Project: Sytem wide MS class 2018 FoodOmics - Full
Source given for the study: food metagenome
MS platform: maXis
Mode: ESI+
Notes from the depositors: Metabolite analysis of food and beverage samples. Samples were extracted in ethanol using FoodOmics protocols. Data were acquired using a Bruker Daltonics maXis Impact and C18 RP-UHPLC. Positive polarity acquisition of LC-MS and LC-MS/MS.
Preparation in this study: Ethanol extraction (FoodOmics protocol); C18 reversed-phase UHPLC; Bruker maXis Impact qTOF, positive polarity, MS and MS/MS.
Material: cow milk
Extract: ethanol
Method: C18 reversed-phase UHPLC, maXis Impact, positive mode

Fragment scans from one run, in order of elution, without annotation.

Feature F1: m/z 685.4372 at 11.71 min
685.4368	1.00

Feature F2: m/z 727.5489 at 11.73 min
577.4445	0.03
685.4371	1.00
686.4404	0.40
687.4436	0.11
727.5491	0.07

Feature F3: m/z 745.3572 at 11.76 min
299.2243	0.05
321.2003	0.06
383.3153	0.05
467.4141	0.10
489.3872	0.06
577.4451	1.00
578.4471	0.32
579.4548	0.05
603.4581	0.11
604.4620	0.05
675.5124	0.05
677.5359	0.08
685.4346	0.08

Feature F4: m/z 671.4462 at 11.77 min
293.2049	0.03
299.2202	0.09
321.2022	0.04
409.3311	0.04
493.4234	0.07
515.4085	0.04
603.4595	1.00
604.4641	0.34
605.4662	0.07

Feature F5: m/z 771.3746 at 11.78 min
173.9884	0.09
215.9968	0.16
299.2228	0.04
493.4247	0.07
603.4592	1.00
604.4645	0.39
605.4678	0.10
701.5416	0.05
703.5515	0.10
704.5535	0.06

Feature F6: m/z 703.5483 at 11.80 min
293.2074	0.08
319.2238	0.09
321.2402	0.04
383.3147	0.06
409.3321	0.03
419.2798	0.03
421.2997	0.04
445.2933	0.05
447.3033	0.03
577.4413	0.04
613.4839	0.06
615.5016	0.05
701.5344	1.00
703.5490	0.83

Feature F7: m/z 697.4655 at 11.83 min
293.2091	0.10
349.2369	0.05
419.2791	0.10
445.2906	0.05
519.4378	0.07
563.4587	0.06
613.4758	0.07
629.4760	1.00
630.4806	0.32
631.4866	0.05

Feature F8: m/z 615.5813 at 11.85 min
237.9785	0.01
615.5818	1.00

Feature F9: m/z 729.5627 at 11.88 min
317.2039	0.07
319.2256	0.11
321.2368	0.05
409.3370	0.06
445.2958	0.04
447.3091	0.05
589.4828	0.04
590.4753	0.06
639.5045	0.05
641.5154	0.05
685.4334	0.17
686.4377	0.13
727.5511	0.93
729.5632	1.00

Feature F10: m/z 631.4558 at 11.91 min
90.9774	0.03
560.5240	0.05
561.5255	0.02
563.4646	1.00
564.4689	0.25
565.4738	0.06
629.4727	0.14
629.5585	0.05

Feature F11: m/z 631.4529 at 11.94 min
282.2792	0.05
560.5201	0.13
563.4654	1.00
564.4709	0.36
565.4658	0.06
629.4684	0.14
629.5519	0.07

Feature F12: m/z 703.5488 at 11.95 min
293.2083	0.04
321.2395	0.13
383.3112	0.04
531.4064	0.07
564.4642	0.08
613.4776	0.04
701.5348	0.45
703.5505	1.00
